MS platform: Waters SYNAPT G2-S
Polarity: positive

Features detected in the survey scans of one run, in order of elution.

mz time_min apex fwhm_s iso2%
361.086 1.28 5.8e2 2 -
800.209 1.28 5.3e2 19 -
237.052 1.31 8.6e2 3 -
242.279 1.31 5.0e2 4 -
1172.285 1.32 4.5e2 6 -
411.095 1.33 4.4e2 18 -
279.128 1.34 4.0e2 15 -
688.165 1.35 5.1e2 10 -
161.047 1.35 4.0e2 4 -
688.172 1.35 6.4e2 3 -
362.358 1.35 4.2e2 10 -
258.272 1.35 3.8e2 2 -
237.056 1.35 7.5e2 1 -
873.233 1.35 7.4e2 3 -
133.030 1.35 5.0e2 3 -
324.948 1.35 4.9e2 2 -
1058.232 1.35 4.1e2 2 -
132.017 1.35 3.8e2 5 -
876.231 1.36 3.8e2 9 -
1057.254 1.37 5.1e2 5 -
1025.251 1.37 4.0e2 14 -
1169.294 1.37 4.4e2 4 -
1098.278 1.38 5.5e2 2 -
762.180 1.39 7.0e2 3 -
263.097 1.39 8.0e2 30 -
253.025 1.40 7.8e2 8 -
1024.249 1.40 5.0e2 10 -
1128.275 1.40 4.5e2 4 -
836.205 1.40 4.4e2 9 -
364.176 1.40 3.8e2 5 -
445.075 1.44 4.9e2 5 -
908.203 1.47 4.5e2 5 -
1058.237 1.50 7.1e2 6 -
910.205 1.50 6.2e2 8 -
1095.266 1.51 6.8e2 3 -
874.219 1.51 8.4e2 6 -
427.059 1.52 7.9e2 8 -
1170.283 1.52 6.3e2 3 -
1099.266 1.52 4.3e2 5 -
550.604 1.52 4.0e2 2 -
